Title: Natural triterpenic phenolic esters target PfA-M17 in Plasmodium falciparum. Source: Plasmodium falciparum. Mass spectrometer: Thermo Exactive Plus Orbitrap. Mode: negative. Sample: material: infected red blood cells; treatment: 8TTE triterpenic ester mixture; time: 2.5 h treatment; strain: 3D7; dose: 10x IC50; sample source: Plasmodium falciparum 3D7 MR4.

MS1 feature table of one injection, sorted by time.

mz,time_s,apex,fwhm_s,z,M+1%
87.044,133,3.9e6,4,-,-
299.004,137,4.2e5,45,1,10
201.024,138,5.9e5,50,1,7
158.938,138,3.9e5,53,-,-
87.045,139,3.8e6,3,-,-
87.044,141,3.9e6,10,-,-
155.001,141,8.1e5,40,-,-
217.002,143,2.0e6,46,-,-
155.001,143,8.1e5,9,-,-
87.044,146,3.9e6,16,-,-
249.977,146,5.6e5,58,-,-
232.974,146,3.9e5,48,1,7
116.928,148,1.4e6,5,-,-
131.090,148,9.5e5,2,-,-
294.092,150,5.1e5,20,-,-
288.075,151,4.0e5,22,-,-
226.074,152,1.0e6,8,1,7
283.162,153,3.5e6,6,1,13
261.180,153,9.4e5,6,1,15
155.001,154,4.4e5,3,-,-
155.001,156,5.2e5,2,-,-
217.002,159,1.6e6,8,-,-
253.085,159,1.5e6,2,-,-
155.001,160,6.7e5,12,-,-
87.044,161,3.5e6,4,-,-
87.044,163,3.3e6,2,1,5
116.928,164,1.4e6,2,-,-
130.084,164,9.9e5,10,1,8
283.162,166,3.3e6,6,1,13
261.180,166,1.4e6,5,1,14
226.074,166,1.2e6,8,1,6
387.115,166,1.9e6,27,-,-
116.928,166,1.5e6,19,-,-
87.044,167,3.5e6,4,-,-
311.160,168,7.1e5,6,1,25
333.141,169,9.8e5,7,1,16
383.120,170,8.5e5,5,1,20
361.139,171,7.1e5,5,1,19
276.053,171,5.1e5,8,1,12
262.068,171,1.7e6,8,1,12
87.044,173,3.5e6,5,-,-
135.030,173,1.4e6,2,-,-
87.044,175,3.4e6,4,-,-
87.044,176,3.6e6,4,-,-
87.044,177,3.6e6,2,-,-
136.034,178,8.1e5,5,1,2
217.033,179,1.9e6,9,1,8
293.050,179,6.3e5,6,1,9
92.025,179,4.5e5,6,1,4
87.044,183,3.7e6,7,-,-
116.928,183,1.1e6,3,-,-
87.045,184,3.3e6,2,-,-
87.044,187,3.8e6,5,1,5
130.087,187,8.0e5,3,-,-
155.001,187,7.5e5,3,1,3
87.044,189,3.6e6,2,-,-
87.044,191,3.6e6,3,-,-
223.019,192,1.2e6,43,-,-
249.977,192,6.1e5,62,1,7
156.990,192,4.2e5,37,1,5
87.044,193,3.5e6,2,-,-
87.045,195,3.6e6,3,-,-
155.001,196,8.1e5,11,-,-
87.044,198,3.7e6,4,-,-
299.004,198,4.0e5,38,-,-
155.001,199,7.6e5,4,-,-
87.044,200,3.5e6,3,-,-
87.045,201,3.7e6,3,-,-
87.044,202,3.6e6,4,-,-
155.001,203,7.8e5,4,-,-
134.046,203,5.3e5,3,1,6
189.051,205,9.5e5,10,1,7
201.024,205,6.3e5,52,-,-
217.002,206,2.2e6,48,1,7
232.974,207,4.3e5,51,-,-
87.044,207,3.6e6,5,-,-
155.001,208,7.8e5,3,-,-
373.207,210,4.4e5,8,-,-
87.044,212,3.7e6,6,-,-
335.088,212,4.2e5,8,1,11
253.085,213,3.1e6,9,1,8
146.045,213,2.1e6,3,-,-
87.045,214,3.3e6,3,-,-
128.035,214,4.3e5,2,-,-
87.044,217,3.4e6,14,-,-
250.029,217,4.8e5,7,1,8
128.035,218,2.8e6,3,-,-
102.056,218,3.9e5,5,-,-
228.048,219,2.2e6,28,1,8
116.928,219,1.4e6,20,-,-
168.027,219,9.9e5,8,1,7
160.934,219,6.2e5,18,-,-
146.041,220,1.1e6,5,-,-
160.935,220,5.1e5,4,-,-
337.061,221,6.6e5,22,1,13
146.042,223,2.0e6,5,1,10
146.057,223,4.8e5,2,-,-
102.055,224,1.1e6,6,-,-
148.049,224,1.9e6,6,1,6
141.016,224,1.6e6,3,1,7
102.055,225,1.3e6,3,-,-
245.970,226,5.8e5,13,1,7
129.038,226,5.3e5,11,1,11
102.055,228,1.3e6,5,1,6
116.928,228,1.3e6,8,-,-
146.049,228,7.4e5,3,1,4
147.042,228,5.8e5,14,-,-
145.997,228,5.8e5,9,1,5
146.050,228,4.2e5,5,1,8
484.113,228,3.9e5,16,-,-
141.016,229,1.5e6,5,-,-
87.045,230,3.0e6,3,-,-
87.044,232,3.1e6,6,-,-
141.016,232,2.3e6,3,-,-
87.045,233,2.6e6,4,-,-
160.935,233,3.9e5,3,-,-
168.027,234,9.6e5,16,1,6
141.016,235,3.1e6,2,-,-
244.012,235,4.1e5,14,-,-
155.001,236,5.9e5,5,-,-
132.029,238,5.5e5,2,-,-
250.029,238,4.5e5,11,1,9
132.029,239,1.9e6,2,-,-
155.001,239,7.0e5,13,1,2
137.040,240,6.4e5,2,-,-
141.016,241,4.1e6,4,-,-
217.002,241,1.7e6,16,-,-
208.911,241,5.5e5,2,-,-
223.019,241,4.6e5,12,1,7
116.928,242,7.8e5,2,-,-
141.016,242,3.7e6,6,-,-
115.003,244,5.7e5,4,-,-
301.064,244,4.6e5,10,1,10
87.044,245,3.3e6,13,-,-
214.032,248,1.6e6,7,-,-
219.042,248,5.2e5,10,-,-
160.935,248,3.9e5,18,-,-
119.016,250,5.3e5,11,-,-
214.032,250,1.5e6,3,-,-
287.048,251,2.2e6,12,1,9
88.040,251,1.8e6,8,1,4
292.059,251,1.4e6,12,-,-
114.019,251,4.2e5,5,1,5
115.003,251,1.2e6,5,1,6
219.042,254,4.7e5,11,-,-
114.019,254,4.1e5,2,-,-
229.082,254,1.0e6,13,1,11
141.016,256,2.7e6,2,-,-
214.032,256,1.6e6,12,-,-
87.044,260,3.1e6,3,-,-
87.044,263,3.2e6,5,-,-
137.040,264,9.6e5,6,-,-
87.044,265,3.1e6,2,-,-
87.045,266,3.2e6,4,-,-
246.072,267,6.9e5,12,1,9
87.044,268,3.2e6,3,-,-
155.001,269,8.2e5,3,-,-
146.045,269,7.4e5,3,-,-
87.044,271,3.3e6,3,-,-
87.045,272,3.4e6,3,-,-
132.030,272,2.1e6,3,-,-
87.044,274,3.3e6,3,-,-
155.001,276,8.7e5,3,-,-
116.928,276,6.7e5,3,-,-
87.044,277,3.2e6,3,-,-
132.029,280,8.4e5,4,-,-
87.044,281,3.4e6,7,-,-
155.001,283,8.1e5,4,1,3
132.030,283,5.8e5,4,-,-
87.045,285,3.4e6,3,-,-
155.001,285,8.9e5,43,-,-
87.044,287,3.3e6,2,-,-
87.045,288,3.4e6,3,-,-
87.044,289,3.4e6,5,-,-
87.045,291,3.3e6,3,-,-
233.077,292,5.4e5,13,1,10
87.045,292,3.3e6,3,-,-
116.928,293,5.9e5,3,-,-
87.045,294,3.3e6,4,-,-
87.045,297,3.6e6,3,-,-
87.044,299,3.4e6,4,-,-
116.928,302,6.3e5,26,-,-
217.002,303,2.8e6,169,-,-
201.024,303,7.4e5,172,-,-
333.058,303,4.3e5,8,1,12
299.004,303,4.2e5,98,-,-
258.037,310,6.4e5,11,1,7
272.087,310,4.1e5,14,1,11
290.098,315,5.3e5,14,1,12
158.118,321,4.5e5,66,-,-
155.001,326,7.7e5,4,-,-
116.928,328,5.6e5,6,-,-
223.019,328,8.1e5,101,1,7
232.974,330,3.6e6,88,1,7
116.928,332,5.6e5,7,-,-
314.977,337,4.4e5,54,-,-
267.071,337,4.2e5,14,1,11
116.928,341,5.6e5,13,-,-
196.053,349,5.8e5,17,1,3
447.060,350,8.5e5,18,1,14
277.052,350,4.7e5,18,-,-
116.928,355,5.2e5,10,-,-
164.071,356,5.3e5,2,-,-
164.071,358,3.8e6,2,-,-
249.977,359,1.0e6,168,-,-
158.118,359,4.7e5,6,-,-
135.029,364,4.9e5,5,-,-
165.074,364,2.5e6,4,1,4
246.073,364,1.5e6,10,1,11
179.055,364,1.2e6,10,1,6
147.044,364,3.8e5,8,1,10
158.118,366,4.4e5,7,-,-
135.029,367,6.3e5,8,-,-
155.001,368,7.4e5,2,-,-
116.928,369,4.3e5,9,-,-
87.045,369,2.9e6,3,-,-
155.001,372,8.1e5,3,-,-
87.044,373,3.2e6,5,-,-
267.072,373,5.5e5,3,-,-
247.092,374,9.8e5,8,1,10
87.045,374,3.1e6,4,-,-
155.001,374,8.7e5,15,-,-
267.072,376,8.0e5,5,1,10
116.928,381,3.7e5,8,-,-
87.044,382,3.2e6,3,-,-
155.001,383,8.0e5,7,-,-
547.119,385,8.1e5,8,1,16
87.044,388,3.2e6,10,-,-
269.074,389,5.5e5,7,1,10
155.001,390,6.8e5,4,-,-
176.055,390,4.1e5,8,1,7
141.016,392,3.8e6,3,-,-
304.113,394,1.5e6,6,1,12
245.042,397,6.3e5,5,1,8
87.045,397,3.2e6,3,-,-
211.000,399,1.1e6,6,1,6
87.044,403,3.4e6,7,-,-
141.016,405,4.1e6,3,-,-
87.045,405,3.2e6,4,-,-
547.119,406,4.6e5,9,1,16
206.084,407,2.4e6,5,1,9
87.044,409,3.4e6,6,-,-
158.118,412,1.1e6,33,-,-
87.044,414,3.6e6,8,-,-
158.118,414,1.2e6,2,-,-
247.092,416,1.5e6,11,1,11
285.253,417,3.8e5,8,1,20
383.112,420,1.6e6,5,1,16
87.045,421,3.6e6,4,-,-
467.032,422,7.6e5,7,1,12
304.113,422,7.9e5,9,1,12
202.144,423,1.5e6,9,1,12
158.118,423,1.2e6,3,-,-
155.001,424,7.0e5,10,-,-
96.969,424,5.2e5,64,-,-
286.164,425,6.3e5,4,1,14
303.227,425,4.1e5,7,-,-
304.228,426,2.3e6,4,1,16
274.201,426,6.7e5,35,1,15
303.232,426,5.9e5,3,1,10
269.186,426,5.5e5,4,1,14
221.102,426,4.1e5,21,1,9
235.117,426,4.0e5,25,1,12
188.128,427,2.2e6,4,1,9
158.118,427,2.0e6,4,1,8
229.191,427,9.1e5,4,1,12
290.213,427,8.6e5,3,1,13
289.212,427,8.0e5,4,-,-
172.133,427,2.7e6,4,1,10
237.090,427,1.1e6,3,1,8
226.144,427,6.1e5,22,-,-
280.184,427,5.1e5,3,1,10
178.972,428,2.6e6,4,1,2
174.946,428,1.1e6,5,-,-
89.024,428,9.0e5,5,-,-
140.976,428,3.0e6,3,-,-
216.927,428,1.8e6,3,-,-
314.904,428,1.4e6,3,-,-
122.965,428,9.7e5,2,-,-
98.973,428,5.7e5,2,-,-
156.990,428,5.3e5,36,-,-
412.880,429,1.8e6,3,-,-
196.893,429,6.2e5,6,-,-
166.972,429,4.1e5,4,-,-
130.943,429,4.1e5,6,-,-
96.971,429,3.2e6,2,-,-
510.856,429,9.0e5,3,-,-
608.833,429,5.5e5,3,-,-
116.928,430,1.2e6,4,-,-
496.860,430,4.5e5,5,-,-
204.123,431,5.4e5,3,-,-
158.924,431,1.4e6,3,-,-
132.945,431,1.3e6,3,-,-
139.979,431,1.1e6,6,-,-
119.034,431,7.3e5,19,-,-
390.885,431,6.2e5,7,-,-
390.910,431,5.0e5,6,-,-
195.949,432,1.4e6,6,-,-
220.942,432,1.2e6,5,-,-
122.965,432,1.2e6,3,-,-
194.558,432,5.4e5,2,-,-
300.907,432,4.7e5,6,-,-
134.943,432,4.6e5,3,-,-
156.990,432,3.5e6,5,-,-
684.827,432,2.4e6,6,-,-
537.736,432,4.6e5,5,-,-
782.803,433,5.5e5,5,-,-
134.943,434,2.9e6,3,-,-
194.558,434,5.0e5,4,-,-
176.932,435,8.7e5,4,-,-
289.212,435,4.5e5,5,1,21
194.940,435,3.3e6,3,-,-
141.016,436,7.9e5,4,-,-
178.972,436,5.6e5,6,-,-
87.045,437,3.9e6,5,-,-
200.096,437,7.1e5,2,-,-
87.044,438,3.5e6,4,-,-
134.894,438,1.3e6,2,-,-
154.927,438,4.8e5,2,-,-
216.091,439,5.8e5,2,1,12
177.039,439,5.7e5,4,1,14
265.167,439,4.5e5,5,-,-
132.943,439,4.0e5,3,-,-
132.948,439,3.8e5,4,1,14
197.807,439,3.7e6,6,1,2
195.810,439,2.8e6,7,1,2
134.894,439,1.9e6,4,-,-
141.016,439,1.0e6,9,1,5
136.891,439,5.4e5,2,-,-
122.975,439,4.4e5,5,-,-
201.801,439,4.1e5,6,-,-
314.904,440,6.5e5,5,-,-
154.927,440,1.0e6,11,-,-
204.091,440,8.1e5,27,1,10
216.927,440,5.7e5,13,-,-
356.997,442,1.1e6,5,1,7
304.113,442,6.1e5,5,1,13
92.927,446,5.0e5,5,-,-
146.045,450,2.0e6,3,1,7
87.044,453,3.6e6,4,-,-
144.034,453,5.2e5,10,-,-
146.031,454,4.0e5,16,-,-
87.045,455,3.5e6,3,-,-
260.153,456,2.1e6,13,1,13
96.969,456,2.1e6,3,-,-
96.969,456,2.1e6,2,-,-
89.024,456,1.3e6,2,-,-
195.810,457,8.0e5,4,-,-
199.804,457,4.7e5,6,-,-
87.045,458,3.7e6,3,-,-
157.025,459,1.4e6,2,1,6
226.144,459,7.8e5,21,-,-
103.039,459,5.1e5,3,-,-
154.927,460,1.3e6,2,-,-
128.035,460,7.8e5,2,-,-
203.097,460,5.2e5,25,-,-
197.807,460,2.6e6,5,-,-
195.810,460,2.0e6,4,1,3
157.024,460,1.8e6,2,1,5
229.010,460,1.4e6,7,1,6
199.804,460,1.4e6,4,-,-
119.034,460,1.0e6,45,1,5
194.945,460,9.1e5,27,-,-
203.066,460,6.1e5,4,1,9
134.943,460,5.6e5,33,-,-
179.055,461,1.9e6,3,1,7
289.031,461,8.2e5,8,1,9
187.041,461,5.9e5,2,-,-
201.037,462,2.5e6,3,1,7
187.000,462,1.7e6,4,1,3
134.894,462,1.2e6,13,-,-
171.026,462,3.4e6,5,1,6
146.982,462,3.1e6,5,1,3
155.001,462,1.9e6,19,-,-
94.980,462,6.9e5,5,-,-
144.029,463,2.2e6,2,-,-
259.021,463,1.2e6,10,1,7
218.066,463,4.2e5,3,-,-
126.019,464,2.5e6,2,-,-
103.040,464,2.2e6,6,-,-
122.975,464,4.3e5,13,-,-
257.076,464,8.4e5,3,1,14
216.091,465,2.6e6,6,-,-
226.011,465,1.6e6,5,1,6
126.019,466,3.2e6,3,1,4
185.993,466,1.7e6,5,1,6
210.037,466,1.3e6,5,1,8
216.091,468,3.0e6,32,1,8
103.040,468,2.9e6,2,-,-
132.945,468,1.7e6,29,-,-
92.927,468,1.4e6,10,-,-
250.156,468,6.2e5,34,1,14
116.972,469,1.9e6,9,-,-
252.172,470,8.2e5,41,-,-
265.167,470,8.8e5,47,1,14
194.058,470,4.1e5,57,-,-
284.154,471,8.8e5,42,1,14
197.057,471,3.8e5,52,-,-
228.964,472,1.8e6,7,1,4
172.009,472,1.6e6,6,-,-
